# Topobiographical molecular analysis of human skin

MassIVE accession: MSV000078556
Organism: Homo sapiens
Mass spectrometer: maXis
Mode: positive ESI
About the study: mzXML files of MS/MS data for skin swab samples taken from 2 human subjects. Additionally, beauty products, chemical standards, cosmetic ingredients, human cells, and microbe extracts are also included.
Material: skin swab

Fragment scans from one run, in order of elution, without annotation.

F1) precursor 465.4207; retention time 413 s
picco 283.1747: 1000; picco 133.0873: 260; picco 177.1110: 172; picco 183.2110: 108; picco 178.1138: 80; picco 239.1503: 78; picco 271.2647: 76; picco 195.1233: 72; picco 421.3382: 72; picco 344.7057: 60; picco 283.2249: 54; picco 295.1422: 54; picco 410.2652: 52; picco 139.1114: 50; picco 184.2119: 50; picco 209.0740: 50; picco 374.1836: 50; picco 241.1908: 48

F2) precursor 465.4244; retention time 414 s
picco 283.1735: 1000; picco 177.1099: 448; picco 133.0857: 414; picco 315.2899: 234; picco 184.2144: 217; picco 421.3466: 180; picco 183.2103: 176; picco 239.1464: 169; picco 127.1461: 156; picco 271.2746: 142; picco 221.1352: 132; picco 321.6749: 105; picco 222.1362: 95; picco 284.1805: 92; picco 286.1364: 92; picco 115.0556: 88; picco 195.1214: 88; picco 141.1581: 85

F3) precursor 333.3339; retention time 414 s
picco 149.0595: 1000; picco 150.0621: 265; picco 151.0958: 250; picco 105.0328: 221; picco 240.9775: 63; picco 331.2046: 61; picco 241.1319: 56; picco 149.0178: 53; picco 89.0640: 46; picco 151.0684: 46; picco 228.8384: 46; picco 133.0869: 39

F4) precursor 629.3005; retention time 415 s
picco 287.0888: 1000; picco 163.0807: 766; picco 337.1049: 681; picco 608.3303: 617; picco 613.0518: 596; picco 338.1086: 574; picco 105.0327: 553; picco 531.1906: 553; picco 295.2067: 532; picco 537.5283: 532; picco 559.2702: 532; picco 582.8823: 532; picco 590.1335: 532; picco 165.0857: 511; picco 227.1662: 511; picco 123.0837: 489; picco 378.2940: 489; picco 555.9697: 489

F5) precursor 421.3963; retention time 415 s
picco 239.1492: 1000; picco 133.0863: 408; picco 240.1520: 225; picco 195.1233: 161; picco 177.1113: 135; picco 178.1159: 113; picco 337.1128: 104; picco 399.2134: 76; picco 135.0979: 68; picco 205.1083: 68; picco 183.2102: 65; picco 134.0926: 62; picco 142.1740: 62; picco 149.0251: 62; picco 270.1656: 62; picco 377.3298: 62; picco 152.0940: 56; picco 252.1658: 56

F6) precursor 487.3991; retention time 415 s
picco 435.3051: 1000; picco 443.3537: 675; picco 318.1295: 628; picco 188.0961: 605; picco 467.3820: 605; picco 266.1967: 581; picco 445.1035: 581; picco 220.2084: 558; picco 141.1635: 535; picco 485.2922: 535; picco 284.1791: 512; picco 234.9388: 488; picco 281.1539: 488; picco 463.5539: 488; picco 131.0386: 465; picco 241.1688: 465; picco 251.1532: 465; picco 283.1769: 465

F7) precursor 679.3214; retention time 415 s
picco 365.1356: 1000; picco 337.1059: 692; picco 677.4813: 262; picco 366.1406: 178; picco 338.1074: 107; picco 367.1411: 53; picco 619.4136: 51; picco 401.2361: 36; picco 123.0859: 34; picco 677.3950: 32; picco 383.1509: 31; picco 211.9902: 30; picco 357.6819: 29; picco 366.1846: 29; picco 603.3290: 29; picco 663.4227: 29; picco 676.4590: 29; picco 163.0789: 27

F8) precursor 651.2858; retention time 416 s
picco 337.1044: 1000; picco 365.1335: 161; picco 338.1082: 135; picco 339.1107: 72; picco 173.1510: 57; picco 647.4330: 56; picco 648.4437: 53; picco 95.0491: 41; picco 353.0720: 38; picco 574.4269: 37; picco 215.0261: 35; picco 371.2163: 35; picco 346.1724: 34; picco 617.8759: 34; picco 648.4077: 34; picco 163.0757: 32; picco 205.9977: 32; picco 365.0670: 32

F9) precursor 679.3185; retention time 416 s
picco 365.1357: 1000; picco 337.1043: 404; picco 366.1367: 149; picco 677.4787: 133; picco 338.1104: 67; picco 367.1404: 54; picco 185.1384: 29; picco 554.0261: 29; picco 677.3958: 29; picco 181.1617: 26; picco 232.1315: 25; picco 294.2545: 25; picco 435.3426: 25; picco 311.2628: 24; picco 162.9698: 23; picco 173.0945: 23; picco 665.9324: 23; picco 162.1156: 22

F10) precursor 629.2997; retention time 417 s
picco 163.0758: 1000; picco 261.1115: 711; picco 105.0358: 590; picco 337.1083: 518; picco 164.0750: 421; picco 338.1057: 362; picco 109.0685: 325; picco 256.2376: 313; picco 227.2324: 301; picco 292.2188: 301; picco 312.1124: 301; picco 372.1185: 301; picco 589.2747: 289; picco 160.0818: 277; picco 193.1221: 277; picco 337.7206: 277; picco 124.0430: 265; picco 247.2024: 265

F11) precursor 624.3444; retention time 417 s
picco 163.0754: 1000; picco 337.1073: 235; picco 105.0336: 200; picco 221.1143: 122; picco 369.1339: 122; picco 164.0808: 117; picco 338.1038: 96; picco 481.2578: 89; picco 427.1700: 85; picco 325.1971: 73; picco 621.4567: 68; picco 255.2346: 66; picco 621.3275: 66; picco 238.1405: 63; picco 247.1055: 61; picco 469.7130: 61; picco 311.2522: 59; picco 149.0179: 56

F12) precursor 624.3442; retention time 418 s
picco 163.0758: 1000; picco 105.0337: 243; picco 221.1177: 130; picco 164.0774: 118; picco 369.1356: 107; picco 427.1771: 66; picco 106.0356: 53; picco 337.1015: 39; picco 261.1100: 31; picco 311.2546: 28; picco 222.1199: 23; picco 335.0261: 22; picco 207.0655: 21; picco 223.1404: 20

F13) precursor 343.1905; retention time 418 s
picco 163.0749: 1000; picco 105.0325: 513; picco 164.0794: 202; picco 107.0905: 54; picco 106.0401: 52; picco 341.2609: 52; picco 127.1176: 50; picco 205.0744: 47; picco 307.2668: 47; picco 141.1236: 45; picco 155.9880: 45; picco 177.0035: 45; picco 307.1936: 45; picco 153.9955: 43; picco 285.2227: 43; picco 123.1125: 41; picco 165.0808: 41; picco 301.1775: 39

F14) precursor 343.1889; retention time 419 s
picco 163.0763: 1000; picco 105.0341: 473; picco 164.0790: 141; picco 301.1349: 83; picco 311.2875: 61; picco 145.1385: 59; picco 167.1435: 59; picco 341.1121: 59; picco 145.1002: 56; picco 211.1691: 56; picco 325.3011: 54; picco 106.0376: 51; picco 341.2514: 51; picco 341.2032: 44

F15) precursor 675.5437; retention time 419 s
picco 365.1357: 1000; picco 337.1053: 456; picco 366.1346: 127; picco 338.1111: 70; picco 163.0758: 42; picco 221.1375: 38; picco 177.1165: 36; picco 669.9385: 34; picco 315.1192: 33; picco 178.1151: 26; picco 310.2501: 26; picco 146.0957: 25; picco 420.2174: 25; picco 559.1533: 25; picco 125.1148: 24; picco 360.1671: 24; picco 645.4648: 24; picco 105.0320: 23

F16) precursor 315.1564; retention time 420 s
picco 149.0589: 1000; picco 105.0321: 338; picco 150.0637: 186; picco 177.0871: 88; picco 107.0185: 72; picco 148.9985: 66; picco 294.1801: 64; picco 302.6801: 64; picco 124.1205: 61; picco 123.0926: 59; picco 253.2564: 56; picco 303.1853: 56; picco 297.2137: 53; picco 101.9424: 51; picco 299.2379: 51

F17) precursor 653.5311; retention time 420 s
picco 337.1049: 1000; picco 338.1084: 285; picco 366.1410: 31; picco 645.9623: 28; picco 133.0860: 26; picco 365.1356: 26; picco 644.9423: 23; picco 613.3378: 21; picco 651.2130: 21

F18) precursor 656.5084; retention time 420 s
picco 653.4628: 1000; picco 653.9644: 489; picco 654.9728: 298; picco 654.4637: 240; picco 644.9434: 237; picco 337.1030: 233; picco 338.1098: 229; picco 413.2827: 145; picco 339.1137: 137; picco 366.1432: 134; picco 640.4335: 134; picco 645.4581: 134; picco 654.3963: 122; picco 139.0808: 118; picco 217.0825: 115; picco 221.1319: 111; picco 183.1152: 103; picco 274.1706: 103

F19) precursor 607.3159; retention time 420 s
picco 163.0749: 1000; picco 105.0333: 490; picco 164.0787: 142; picco 365.1331: 128; picco 366.1439: 125; picco 427.1697: 125; picco 600.9340: 125; picco 367.1425: 118; picco 559.3317: 97; picco 89.0621: 87; picco 133.9841: 87; picco 207.0692: 87; picco 454.2568: 87; picco 293.2086: 83; picco 297.2567: 80; picco 316.6562: 80; picco 119.0847: 76; picco 295.2069: 76

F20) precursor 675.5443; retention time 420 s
picco 365.1361: 1000; picco 337.1040: 589; picco 366.1385: 185; picco 338.1051: 66; picco 227.1304: 46; picco 673.4581: 40; picco 130.9659: 33; picco 243.1087: 31; picco 359.2518: 31; picco 360.1870: 31; picco 163.0764: 30; picco 337.0652: 30; picco 117.0927: 29; picco 240.1543: 29; picco 411.3247: 29; picco 558.3494: 29; picco 653.8794: 29; picco 673.3051: 29

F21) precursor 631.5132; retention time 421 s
picco 629.2357: 1000; picco 409.1275: 255; picco 261.1093: 235; picco 507.2015: 113; picco 337.1017: 97; picco 133.0853: 77; picco 508.2039: 67; picco 410.1289: 41; picco 623.4398: 36; picco 629.4063: 36; picco 411.1350: 32; picco 623.9593: 31; picco 287.0916: 30; picco 189.0161: 28; picco 624.4413: 26; picco 317.1845: 25; picco 163.0764: 24; picco 288.1019: 24

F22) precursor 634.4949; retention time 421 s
picco 631.4443: 1000; picco 631.9495: 861; picco 632.4525: 461; picco 631.2440: 329; picco 337.1085: 307; picco 632.2499: 282; picco 632.9504: 257; picco 133.0844: 200; picco 623.4271: 146; picco 622.9296: 132; picco 622.9594: 132; picco 365.1401: 118; picco 333.1883: 100; picco 102.0688: 93; picco 121.0672: 89; picco 177.1144: 86; picco 288.0835: 86; picco 293.1471: 86

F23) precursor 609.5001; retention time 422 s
picco 163.0725: 1000; picco 133.0863: 790; picco 600.9138: 658; picco 601.4252: 540; picco 603.3992: 447; picco 316.0231: 408; picco 370.1329: 408; picco 395.3723: 408; picco 221.1193: 355; picco 257.8520: 355; picco 396.3624: 355; picco 427.1882: 342; picco 111.0729: 329; picco 141.8399: 329; picco 326.1009: 329; picco 365.1386: 329; picco 121.0343: 316; picco 157.1146: 316

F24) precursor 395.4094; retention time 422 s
picco 195.1209: 1000; picco 378.3275: 886; picco 377.3261: 668; picco 145.1018: 400; picco 157.0987: 350; picco 289.2848: 282; picco 117.0710: 250; picco 133.0998: 200; picco 105.0687: 191; picco 119.0846: 186; picco 196.1243: 186; picco 131.0878: 173; picco 147.1187: 173; picco 187.1457: 164; picco 201.1624: 164; picco 159.1152: 159; picco 219.2094: 159; picco 177.1122: 155

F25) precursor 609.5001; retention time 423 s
picco 163.0750: 1000; picco 600.9238: 896; picco 395.3636: 719; picco 601.9370: 521; picco 333.1838: 479; picco 601.4230: 479; picco 117.0896: 438; picco 105.0333: 427; picco 221.1170: 396; picco 603.8840: 344; picco 369.1364: 333; picco 377.2251: 333; picco 124.0827: 323; picco 337.0980: 292; picco 144.0732: 281; picco 317.7077: 281; picco 361.7241: 271; picco 512.8937: 271

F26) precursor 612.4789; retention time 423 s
picco 609.9366: 1000; picco 609.4343: 943; picco 610.4385: 586; picco 610.9355: 386; picco 337.1015: 357; picco 396.3690: 357; picco 600.9249: 336; picco 333.1960: 286; picco 365.1372: 286; picco 377.2249: 286; picco 395.3689: 264; picco 603.9135: 257; picco 601.4149: 243; picco 411.3516: 236; picco 133.0855: 214; picco 265.1597: 200; picco 161.1121: 186; picco 371.7833: 186

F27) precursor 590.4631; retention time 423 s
picco 587.9266: 1000; picco 588.4257: 945; picco 587.4241: 810; picco 579.4146: 239; picco 588.9213: 226; picco 133.0859: 210; picco 337.1068: 210; picco 365.1317: 165; picco 578.9132: 161; picco 177.1125: 139; picco 579.9108: 135; picco 311.2532: 132; picco 333.1893: 132; picco 338.1017: 132; picco 329.3055: 126; picco 581.9036: 126; picco 582.3829: 113; picco 582.8967: 106

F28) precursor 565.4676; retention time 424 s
picco 557.9039: 1000; picco 557.3993: 794; picco 556.8966: 747; picco 559.8728: 633; picco 133.0851: 580; picco 559.3723: 400; picco 558.4213: 340; picco 458.7871: 320; picco 177.1103: 267; picco 377.2150: 260; picco 435.2184: 227; picco 230.1608: 207; picco 214.0361: 193; picco 211.1113: 173; picco 295.6923: 167; picco 554.5648: 167; picco 558.9370: 167; picco 144.0772: 160

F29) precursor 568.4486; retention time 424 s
picco 565.9131: 1000; picco 565.4111: 560; picco 566.4121: 480; picco 556.9058: 230; picco 221.1386: 189; picco 557.4029: 171; picco 560.3757: 148; picco 177.1100: 115; picco 553.4229: 113; picco 133.0859: 109; picco 333.1898: 86; picco 117.0913: 80; picco 559.8784: 80; picco 461.2609: 76; picco 557.6028: 76; picco 427.3077: 70; picco 566.9114: 66; picco 317.7008: 60

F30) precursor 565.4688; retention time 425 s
picco 557.4025: 1000; picco 556.8970: 912; picco 133.0858: 578; picco 177.1131: 318; picco 559.3823: 318; picco 124.0806: 240; picco 557.9200: 234; picco 559.8879: 208; picco 134.0870: 167; picco 299.1862: 141; picco 102.0668: 135; picco 168.1088: 135; picco 317.2226: 135; picco 496.8792: 135; picco 559.3177: 135; picco 227.1065: 130; picco 285.2744: 130; picco 421.2359: 130
